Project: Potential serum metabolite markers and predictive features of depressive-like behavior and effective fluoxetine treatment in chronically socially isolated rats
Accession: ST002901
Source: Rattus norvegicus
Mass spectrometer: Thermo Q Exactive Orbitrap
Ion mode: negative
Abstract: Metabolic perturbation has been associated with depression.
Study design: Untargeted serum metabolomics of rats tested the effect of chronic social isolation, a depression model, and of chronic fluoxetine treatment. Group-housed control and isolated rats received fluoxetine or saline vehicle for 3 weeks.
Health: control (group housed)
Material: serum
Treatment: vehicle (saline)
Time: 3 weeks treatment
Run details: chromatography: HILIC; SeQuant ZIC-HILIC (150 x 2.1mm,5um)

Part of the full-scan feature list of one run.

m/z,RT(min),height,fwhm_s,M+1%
183.899,4.67,1.8e4,27,-
167.838,4.67,1.6e4,23,-
89.039,4.67,1.6e4,69,-
386.066,4.67,1.4e4,33,-
141.925,4.67,1.2e4,113,-
79.957,4.72,2.3e5,17,-
445.002,4.72,6.9e4,17,-
79.955,4.72,5.6e4,27,-
470.070,4.72,5.3e4,27,-
152.036,4.72,5.2e4,17,-
279.989,4.72,4.5e4,27,-
504.968,4.72,4.2e4,17,-
179.883,4.72,2.5e4,27,-
311.927,4.72,2.0e4,20,-
399.051,4.72,1.7e4,30,-
150.020,4.72,1.6e4,20,-
563.055,4.78,4.2e5,13,24
134.896,4.78,3.4e5,13,-
108.047,4.78,5.1e4,23,-
350.045,4.78,3.0e4,13,-
115.016,4.78,2.9e4,27,-
137.037,4.84,3.9e5,13,-
446.994,4.84,3.7e5,33,18
197.809,4.84,1.3e5,59,-
387.050,4.84,1.0e5,17,-
431.077,4.84,6.9e4,17,-
89.034,4.84,5.2e4,20,-
462.968,4.84,3.6e4,30,-
93.047,4.84,3.2e4,13,-
660.005,4.84,2.3e4,23,-
137.906,4.84,1.7e4,40,-
146.029,4.89,1.2e5,73,-
246.992,4.89,6.5e4,17,-
209.067,4.89,5.9e4,37,-
299.077,4.89,4.5e4,17,-
173.058,4.89,4.3e4,20,-
294.102,4.89,4.3e4,23,-
206.013,4.89,3.9e4,17,-
343.140,4.89,3.7e4,53,-
567.317,4.89,2.4e4,40,-
241.977,4.89,1.5e4,47,-
165.078,4.89,1.4e4,13,-
134.048,4.95,2.6e5,13,-
218.067,4.95,2.5e5,27,-
296.980,4.95,7.9e4,17,-
410.016,4.95,5.8e4,20,-
531.150,4.95,4.1e4,17,-
138.057,4.95,2.7e4,30,-
400.098,4.95,2.4e4,23,-
293.124,4.95,2.2e4,20,-
350.073,4.95,2.0e4,20,-
112.042,4.95,9.7e3,27,-
130.052,5.00,8.7e4,27,-
220.977,5.00,5.0e4,23,-
358.955,5.00,2.4e4,17,-
375.194,5.00,1.5e4,20,-
115.005,5.06,3.5e5,23,4
230.997,5.06,3.4e5,23,14
185.023,5.06,2.7e5,27,6
126.937,5.06,2.5e5,23,-
195.052,5.06,1.7e5,43,-
63.747,5.06,7.5e4,23,-
131.036,5.06,7.2e4,33,-
247.063,5.06,3.9e4,23,-
188.003,5.06,3.5e4,20,-
259.018,5.06,3.4e4,17,-
175.033,5.06,2.7e4,74,-
372.055,5.06,1.9e4,20,-
372.177,5.06,1.8e4,30,-
162.024,5.06,1.8e4,17,-
531.854,5.06,1.6e4,20,-
280.978,5.06,1.5e4,13,-
236.057,5.06,1.4e4,17,-
232.007,5.06,1.4e4,23,-
171.987,5.06,1.4e4,30,-
160.045,5.06,1.3e4,37,-
99.046,5.06,1.2e4,30,-
415.161,5.06,1.1e4,27,-
149.047,5.11,1.2e5,20,-
553.301,5.11,6.8e4,20,42
239.077,5.11,6.1e4,20,-
260.002,5.11,5.7e4,37,-
323.071,5.11,5.3e4,20,-
509.239,5.11,4.9e4,27,-
373.039,5.11,3.8e4,30,-
176.018,5.11,3.2e4,20,-
248.078,5.11,3.1e4,23,-
237.062,5.11,1.9e4,27,-
255.093,5.11,1.7e4,13,-
281.985,5.11,1.1e4,27,-
305.034,5.17,3.2e5,23,11
335.110,5.17,1.9e5,17,17
458.087,5.17,1.5e5,17,20
421.110,5.17,9.7e4,17,-
146.967,5.17,5.9e4,40,-
212.042,5.17,4.5e4,20,-
433.157,5.17,4.1e4,13,-
365.120,5.17,3.9e4,13,-
138.032,5.17,3.8e4,57,-
197.007,5.17,3.5e4,47,-
